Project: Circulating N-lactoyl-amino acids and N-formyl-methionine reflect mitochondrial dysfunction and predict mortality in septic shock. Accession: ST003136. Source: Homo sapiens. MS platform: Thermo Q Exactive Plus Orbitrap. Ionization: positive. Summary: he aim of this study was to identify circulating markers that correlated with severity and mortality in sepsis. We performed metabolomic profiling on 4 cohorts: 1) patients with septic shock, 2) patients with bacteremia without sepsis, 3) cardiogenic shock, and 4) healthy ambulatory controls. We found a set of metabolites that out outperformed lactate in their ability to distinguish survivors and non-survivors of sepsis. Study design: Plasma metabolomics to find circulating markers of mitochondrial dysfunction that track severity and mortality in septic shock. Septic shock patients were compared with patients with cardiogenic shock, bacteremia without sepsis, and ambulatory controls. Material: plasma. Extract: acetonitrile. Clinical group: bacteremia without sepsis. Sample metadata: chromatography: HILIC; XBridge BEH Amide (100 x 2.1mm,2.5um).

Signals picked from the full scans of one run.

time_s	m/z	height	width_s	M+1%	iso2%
236	371.168	3.5e5	6	18	-
236	153.055	3.1e5	7	-	-
236	263.103	2.9e5	6	-	-
236	235.058	2.3e5	5	-	-
236	134.027	1.7e5	6	-	-
236	285.085	1.5e5	6	-	-
236	124.076	1.4e5	7	-	-
236	237.087	1.2e5	5	-	-
236	362.080	1.1e5	5	-	-
236	224.128	1.1e5	9	-	-
236	211.069	8.9e4	10	-	-
236	326.196	7.9e4	7	-	-
236	393.149	7.1e4	5	-	-
236	172.133	5.6e4	6	-	-
238	354.122	2.7e5	16	23	-
238	349.186	1.8e5	6	-	-
238	155.143	1.6e5	9	-	-
238	224.074	1.5e5	6	-	-
238	313.101	1.1e5	7	-	-
238	294.054	1.1e5	5	-	-
238	301.089	6.9e4	10	-	-
238	236.998	6.4e4	5	-	-
239	158.027	1.0e6	5	-	-
239	330.228	7.4e5	9	18	-
239	196.097	4.1e5	7	-	-
239	183.069	3.7e5	12	-	-
239	176.038	2.7e5	7	-	-
239	205.051	2.3e5	6	-	-
239	179.070	1.3e5	6	-	-
239	325.097	1.2e5	5	-	-
239	297.088	1.0e5	5	-	-
239	238.071	9.4e4	6	-	-
239	300.181	8.4e4	10	-	-
239	275.106	8.2e4	17	-	-
240	302.196	2.6e5	22	17	-
240	104.992	2.3e5	13	-	-
240	404.228	2.3e5	5	-	-
240	73.076	1.7e5	6	-	-
240	462.281	7.7e4	5	-	-
241	522.154	1.1e6	6	28	-
